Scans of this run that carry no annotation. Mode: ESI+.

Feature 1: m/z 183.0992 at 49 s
81.0670:2.24
95.0846:1.86
97.9669:2.26
118.9495:2.43
121.0701:2.52
123.0423:5.16
123.0816:4.14
124.0853:3.83
125.0571:2.71
126.0537:1.93
136.0748:15.64
147.0614:2.52
153.0506:2.69
159.9686:2.24
163.0753:2.40
165.0073:1.97
165.0531:3.83
165.0929:3.74
169.0881:2.71
175.0393:2.69
177.9838:2.05
183.0989:100.00

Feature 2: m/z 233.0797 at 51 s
86.0970:5.91
93.0725:6.16
105.0027:4.92
123.0430:5.98
128.9825:5.54
155.0746:10.83
156.0739:7.10
169.0816:6.23
171.0723:4.79
171.1158:4.17
171.1325:6.04
173.0765:8.09
173.1228:6.04
179.1384:4.86
180.0195:4.61
186.0729:8.78
197.1149:9.34
216.0985:12.71
216.2149:7.60
217.1077:39.92
218.1058:5.11
233.0783:100.00

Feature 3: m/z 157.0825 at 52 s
95.0532:11.07
95.0831:8.35
97.0685:13.88
99.0396:8.35
102.9668:6.94
110.0704:73.73
114.0577:3.36
129.0149:9.33
135.9711:12.04
139.0732:11.07
139.1085:5.86
141.0905:5.53
157.0846:100.00

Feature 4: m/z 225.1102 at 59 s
84.9782:9.74
86.0967:4.78
99.0419:10.77
110.0978:5.34
121.0651:11.43
122.0898:7.12
123.0801:7.31
125.0951:9.36
131.0924:12.08
147.0851:9.17
149.1033:7.87
153.1083:9.08
179.0034:7.21
181.0483:8.43
191.0962:6.74
206.0960:7.59
206.1302:4.31
207.0944:6.09
207.1333:6.65
209.0764:6.37
221.0258:5.52
225.1106:100.00

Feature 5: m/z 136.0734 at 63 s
107.1152:8.96
119.0497:5.23
136.0736:100.00

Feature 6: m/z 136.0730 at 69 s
118.9435:13.50
136.0713:100.00

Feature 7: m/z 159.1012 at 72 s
83.9567:17.94
97.9653:15.20
113.0931:18.31
131.9735:37.18
140.0706:18.68
141.0898:100.00
142.0882:24.35
143.0736:19.23
143.1077:20.14

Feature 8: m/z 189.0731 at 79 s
103.0528:5.47
118.0664:27.03
119.0705:3.81
131.0795:6.37
136.9265:3.05
143.0717:4.85
144.0830:36.81
145.0615:3.12
145.0866:4.23
146.0593:100.00
146.0926:8.45
147.0639:6.24
153.0213:5.61
153.0894:8.18
155.0667:7.83
160.0831:7.00
162.0083:5.13
170.0676:13.02
171.0997:9.91
173.0791:4.71
179.0824:7.83
189.0760:42.82

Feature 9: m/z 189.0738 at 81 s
83.0834:3.31
109.1010:5.91
111.0432:3.87
117.0697:3.40
118.0684:5.91
125.0940:3.92
135.0785:5.01
142.0697:3.40
144.0796:42.67
144.9843:5.62
146.0592:100.00
147.0612:3.40
152.9484:4.54
167.0242:6.09
170.0612:14.46
170.9861:4.16
171.0667:8.93
171.1028:10.59
173.0445:3.59
173.0849:6.66
173.1170:3.69
189.0739:55.75

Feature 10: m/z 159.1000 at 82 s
87.0426:7.14
97.0637:13.88
97.9673:6.74
113.0921:8.88
113.9641:17.37
114.0563:6.11
123.0823:15.62
131.9831:5.39
132.0796:7.93
141.0914:100.00
142.0958:21.02
148.9747:5.31

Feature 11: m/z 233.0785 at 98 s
101.0611:4.12
111.0466:18.38
117.0536:4.90
120.0824:3.96
134.9963:4.90
139.1037:2.73
144.0618:6.46
152.0824:7.02
152.1257:3.79
155.0673:5.24
171.1041:4.35
172.1246:3.51
173.0832:13.54
174.0803:4.23
190.1292:3.34
191.1547:5.46
199.1020:5.51
207.1100:4.35
215.1363:8.30
217.1082:68.31
223.0624:2.62
233.0787:100.00

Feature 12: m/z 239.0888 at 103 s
99.0417:6.00
105.9638:5.93
111.0779:6.00
113.0592:7.23
149.0641:8.73
153.0318:5.59
161.0899:6.07
163.0722:23.11
166.9859:6.54
175.1174:6.27
177.0661:7.16
177.1317:6.82
180.0637:6.68
181.0806:6.68
181.1206:5.59
203.0621:7.50
205.0392:5.59
221.0828:5.39
221.1167:8.73
223.0904:10.29
223.1666:5.80
239.0918:100.00

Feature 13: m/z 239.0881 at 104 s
97.0273:7.25
101.0619:7.51
105.0302:32.81
119.0842:8.47
121.0435:6.22
123.0495:9.58
125.0396:10.28
136.1124:15.20
149.0605:6.48
155.0654:8.12
161.0814:6.91
163.0779:18.91
180.0525:6.22
182.1357:11.14
187.1481:7.08
195.1229:7.68
196.1433:5.70
220.0369:7.25
221.1623:5.87
221.1849:9.93
223.0977:10.36
239.0898:100.00

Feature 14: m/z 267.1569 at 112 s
105.0677:5.73
111.0777:5.66
127.0742:8.89
135.1257:9.09
167.0653:6.93
167.1134:6.20
169.1346:6.93
175.0578:6.06
179.1324:5.73
185.1189:5.73
187.0253:6.33
192.0627:7.34
197.1301:8.01
203.1385:7.28
209.0577:6.33
209.1180:8.69
230.0733:5.66
249.0648:10.91
249.1562:8.22
251.1885:8.89
253.9643:6.40
267.1549:100.00

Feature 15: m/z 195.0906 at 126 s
133.1003:6.30
136.0748:4.75
137.0558:8.23
138.0649:20.54
153.0882:7.71
163.0737:8.31
176.0621:7.34
177.0849:4.45
177.1160:6.45
179.1239:15.06
195.0878:100.00

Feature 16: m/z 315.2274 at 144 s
105.0334:3.11
149.0591:32.28
150.0614:5.92
173.1181:2.46
175.1144:2.46
212.1646:100.00
213.1684:9.86
313.1636:2.04
315.2260:32.23

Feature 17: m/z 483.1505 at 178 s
181.0494:100.00
182.0533:12.95
183.0509:2.49
199.0606:2.91
200.0654:2.13
231.0628:8.85
241.0726:3.17
267.1562:6.48
325.0919:3.65
343.1046:10.35
481.2494:2.35

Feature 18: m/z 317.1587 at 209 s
95.0481:12.02
97.0647:11.28
105.0319:15.01
133.0956:10.07
143.1081:16.97
149.0597:100.00
149.0851:10.07
150.0630:35.28
163.1138:12.66
223.0746:12.02
225.1096:21.52
241.1453:9.89
243.1245:22.90
279.1343:25.71
280.1396:16.97
281.1765:18.41
283.1514:16.22
283.1875:13.00
297.1514:12.43
298.1528:10.59
299.1500:28.37
300.1530:10.30

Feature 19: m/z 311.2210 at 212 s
85.0638:29.40
99.0419:43.69
117.0902:22.54
127.0724:28.44
133.1036:22.40
143.1058:47.13
149.1306:26.10
151.1093:21.29
155.1035:20.20
163.1097:24.04
167.1371:23.22
169.0864:26.37
181.0480:22.40
193.1871:20.47
209.1484:20.47
217.1617:32.42
239.1768:35.73
275.1974:24.87
291.1965:27.34
293.2082:58.68
309.1721:71.72
311.2248:100.00

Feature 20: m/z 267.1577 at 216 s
101.0617:2.70
105.0689:7.46
110.0699:3.19
115.0766:4.46
127.1093:3.08
131.0866:4.10
139.0315:2.73
143.1054:2.67
149.0955:2.75
173.1140:6.16
173.1336:4.46
179.1060:4.29
181.0793:2.84
192.1078:2.89
209.1599:4.27
248.1401:3.00
249.1074:7.90
249.1477:4.51
250.1928:2.86
251.1867:8.04
265.1395:4.46
267.1559:100.00

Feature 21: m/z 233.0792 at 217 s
93.0681:3.58
105.0689:4.34
111.0458:4.13
119.0905:3.45
123.0802:9.58
131.9926:4.94
151.0740:7.15
155.1002:7.62
169.0849:4.13
171.0986:7.20
173.0803:8.56
185.1084:4.17
187.1010:6.00
188.0955:4.21
198.1549:4.47
199.1277:8.22
215.0670:5.02
215.0941:4.30
215.1260:12.35
217.1066:32.86
220.0562:3.58
233.0781:100.00

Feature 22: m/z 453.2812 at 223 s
135.0781:3.14
137.0960:2.83
165.0938:2.19
190.1238:1.96
239.0861:1.96
245.1393:2.11
251.1227:2.85
253.1488:2.31
265.1378:2.23
269.1323:2.39
283.1637:2.01
320.1692:2.65
377.1980:1.95
399.1994:3.05
417.1882:2.42
433.2550:2.72
434.2545:2.14
435.2710:7.98
436.2787:2.93
451.1846:4.18
451.2643:52.00
453.2823:100.00

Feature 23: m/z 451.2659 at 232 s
97.0633:5.68
155.0690:3.58
183.1038:3.32
191.1404:3.41
225.1112:3.12
227.1275:6.58
233.1101:3.60
245.1379:4.84
249.1066:3.40
261.1324:3.71
335.1852:5.04
377.1911:3.34
381.2335:3.14
393.2257:3.58
417.2478:4.59
431.2348:3.32
433.2737:4.68
435.2386:3.51
435.2656:4.04
436.2775:3.82
449.2507:29.57
451.2653:100.00

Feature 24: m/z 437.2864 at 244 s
123.0825:3.56
197.0809:3.14
217.1444:5.19
225.1451:2.76
275.1496:2.45
337.1957:3.14
346.2079:2.52
365.1859:2.47
371.2161:2.81
379.2066:2.43
393.2262:5.33
401.2340:4.07
417.2465:3.80
419.2386:3.19
419.2774:7.21
419.3217:2.66
420.2800:3.09
421.2504:3.59
421.2802:3.47
435.2369:41.50
435.2699:32.15
437.2862:100.00

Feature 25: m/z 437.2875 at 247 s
125.0595:1.53
165.0890:2.45
173.1145:2.85
211.0973:1.54
213.1178:1.55
217.1577:1.60
233.0831:1.92
235.1332:2.34
237.1110:1.70
253.1393:3.34
265.1455:1.97
269.1238:1.90
275.1520:2.53
377.2242:2.20
401.2389:2.34
417.2471:5.29
418.2601:3.26
419.2763:6.43
421.2592:2.53
435.2346:17.63
435.2690:23.90
437.2880:100.00

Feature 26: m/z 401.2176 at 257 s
107.0835:7.65
109.0980:10.34
129.0903:8.48
153.0892:8.33
157.0851:7.45
173.1047:8.48
175.1151:9.72
183.1122:9.00
189.1131:10.44
213.1171:13.76
227.1269:11.69
227.1592:9.46
347.1883:7.70
365.2307:11.84
367.2537:13.65
381.2597:9.36
383.2010:13.81
383.2416:10.19
385.2183:8.69
385.2640:12.46
399.2369:8.27
401.2171:100.00

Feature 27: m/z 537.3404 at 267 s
99.0466:3.35
161.0584:5.15
163.0733:4.15
165.0924:6.30
177.0551:10.97
227.1278:3.74
251.1182:4.51
267.1560:8.70
277.1760:3.99
335.1849:4.38
355.1187:3.78
403.2107:3.80
419.2406:7.23
421.2584:3.59
517.2783:3.43
517.3127:4.07
519.3254:8.53
521.3456:6.10
534.3174:5.15
535.1501:4.24
535.3213:68.51
537.3408:100.00

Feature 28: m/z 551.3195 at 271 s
123.0424:10.99
167.1130:8.28
171.1151:7.44
178.0605:7.20
184.0747:11.98
208.0753:8.67
225.1105:8.23
228.1342:7.34
267.1618:10.50
292.1994:7.34
327.1257:7.44
333.1675:16.06
335.1859:7.49
336.1876:8.28
367.2038:8.43
433.2203:8.58
493.2740:8.82
517.3120:10.45
548.3087:9.22
549.2574:13.70
549.3010:83.20
551.3223:100.00

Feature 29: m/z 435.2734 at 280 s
97.0276:1.36
107.0498:1.37
165.0932:1.58
171.1028:2.47
189.1130:2.02
193.0908:1.75
227.1272:8.35
245.1372:7.01
253.1505:1.34
321.1412:1.62
390.2342:1.78
397.2257:1.32
399.2408:2.46
399.3026:1.77
400.2261:1.45
401.2579:2.13
415.2378:3.29
417.2552:1.27
419.2499:2.13
433.2569:13.12
433.3011:2.23
435.2704:100.00

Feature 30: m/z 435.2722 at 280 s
97.1000:2.09
123.0442:1.47
125.0933:1.98
189.1131:1.41
211.1373:1.36
227.1323:1.72
229.1403:2.91
231.1212:1.47
239.1460:1.27
245.1411:3.45
247.1288:1.42
266.1451:1.28
397.2760:1.44
399.2397:4.79
400.2513:1.57
401.2641:2.92
415.2179:1.54
416.2352:1.42
417.2391:2.08
419.2563:1.67
433.2574:15.47
435.2718:100.00

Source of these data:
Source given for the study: Homo sapiens
Acquired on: maXis
Preparation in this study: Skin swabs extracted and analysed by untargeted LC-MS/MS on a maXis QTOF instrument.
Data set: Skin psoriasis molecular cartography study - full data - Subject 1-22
